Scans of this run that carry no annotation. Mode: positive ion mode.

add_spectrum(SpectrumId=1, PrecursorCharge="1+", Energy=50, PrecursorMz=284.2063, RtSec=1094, peaks=[(54.157, 932), (57.956, 788), (72.472, 881), (75.932, 754), (114.495, 893), (132.787, 1000), (268.005, 872)])

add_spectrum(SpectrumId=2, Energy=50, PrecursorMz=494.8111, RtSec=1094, peaks=[(64.545, 862), (66.756, 1000), (221.294, 832), (307.906, 942)])

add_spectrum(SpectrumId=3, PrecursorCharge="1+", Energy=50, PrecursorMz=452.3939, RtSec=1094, peaks=[(97.391, 809), (102.079, 1000), (112.813, 899)])

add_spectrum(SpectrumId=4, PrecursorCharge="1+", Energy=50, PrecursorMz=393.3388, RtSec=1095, peaks=[(61.345, 974), (63.468, 719), (71.315, 808), (75.544, 854), (96.162, 892), (112.331, 884), (186.762, 734), (240.047, 769), (253.994, 861), (352.960, 1000)])

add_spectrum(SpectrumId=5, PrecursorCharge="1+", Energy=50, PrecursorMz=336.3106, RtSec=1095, peaks=[(63.264, 1000), (89.132, 894), (92.814, 899), (130.902, 992), (166.539, 906), (176.443, 902), (179.833, 840)])

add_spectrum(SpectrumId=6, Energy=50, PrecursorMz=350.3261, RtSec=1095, peaks=[(71.014, 820), (88.918, 789), (98.961, 1000), (99.058, 830), (162.203, 920), (185.106, 875), (185.151, 826), (186.930, 904), (323.189, 812), (347.048, 771)])

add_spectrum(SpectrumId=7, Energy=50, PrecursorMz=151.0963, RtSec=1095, peaks=[(45.034, 1000), (48.984, 443), (61.807, 486), (70.065, 440), (103.320, 503)])

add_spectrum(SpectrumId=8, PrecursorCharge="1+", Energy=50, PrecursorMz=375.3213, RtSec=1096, peaks=[(72.728, 892), (77.144, 884), (77.433, 749), (122.314, 837), (183.800, 891), (197.115, 752), (305.508, 805), (353.893, 1000)])

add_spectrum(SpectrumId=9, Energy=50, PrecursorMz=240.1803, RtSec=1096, peaks=[(55.540, 991), (59.348, 875), (148.862, 1000)])

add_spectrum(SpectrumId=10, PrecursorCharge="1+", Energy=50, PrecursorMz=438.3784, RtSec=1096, peaks=[(97.699, 913), (270.442, 1000)])

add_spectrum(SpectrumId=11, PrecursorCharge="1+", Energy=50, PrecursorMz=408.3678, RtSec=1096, peaks=[(145.067, 1000), (232.727, 857), (308.977, 936)])

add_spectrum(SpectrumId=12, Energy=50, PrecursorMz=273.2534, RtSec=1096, peaks=[(52.258, 583), (54.296, 542), (56.005, 510), (66.803, 481), (78.245, 610), (103.172, 595), (114.263, 503), (167.074, 792), (180.081, 1000)])

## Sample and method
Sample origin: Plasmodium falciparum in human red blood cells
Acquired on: Thermo Orbitrap Exploris 240
Run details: treatment: vehicle (DMSO); health: infected; time: 8 h; material: red blood cells; strain: PfD7-GFP; chromatography: HILIC; Atlantis Premier BEH Z-HILIC (100 x 2.1mm, 1.7um)
Title: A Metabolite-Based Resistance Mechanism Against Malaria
